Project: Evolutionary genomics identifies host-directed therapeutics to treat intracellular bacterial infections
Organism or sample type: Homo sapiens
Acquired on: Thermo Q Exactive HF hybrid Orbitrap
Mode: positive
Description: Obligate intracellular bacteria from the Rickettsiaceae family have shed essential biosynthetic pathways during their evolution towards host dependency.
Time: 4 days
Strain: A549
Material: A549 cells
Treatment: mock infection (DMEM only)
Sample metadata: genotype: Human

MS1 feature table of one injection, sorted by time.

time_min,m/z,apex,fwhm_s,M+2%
2.85,138.091,9.0e5,5,-
2.85,331.063,8.6e5,13,-
2.86,214.102,2.9e5,4,-
2.88,100.076,2.5e6,2,-
2.88,110.065,2.3e6,7,-
2.88,80.050,1.4e6,3,-
2.88,321.069,7.5e5,15,-
2.88,123.096,3.9e5,11,-
2.89,83.060,1.4e6,7,-
2.89,114.091,8.6e5,9,-
2.89,245.186,5.3e5,16,-
2.89,331.205,4.8e5,22,-
2.89,245.150,2.6e5,12,-
2.89,100.076,2.5e6,2,-
2.90,138.091,1.2e6,7,-
2.91,423.106,9.9e5,12,-
2.92,103.131,1.8e6,2,-
2.92,280.043,4.5e5,16,-
2.93,102.131,2.4e5,9,-
2.93,214.101,2.8e5,4,-
2.93,236.053,2.4e5,15,-
2.94,146.154,1.1e6,16,-
2.95,214.080,2.7e5,2,-
2.96,112.062,5.0e5,24,-
2.96,135.102,3.8e5,40,-
2.98,103.131,1.9e6,7,-
2.99,100.076,2.5e6,7,-
2.99,83.060,1.5e6,5,-
3.01,214.101,3.0e5,9,-
3.02,80.049,1.5e6,8,-
3.02,116.107,3.3e5,30,-
3.03,61.040,1.4e6,2,-
3.03,60.045,1.1e6,9,-
3.04,88.076,7.1e5,41,-
3.04,192.069,5.6e5,7,-
3.04,196.161,2.6e5,7,-
3.06,110.020,8.9e5,28,-
3.08,214.101,3.2e5,12,-
3.09,114.091,8.4e5,6,-
3.09,70.065,3.0e5,75,-
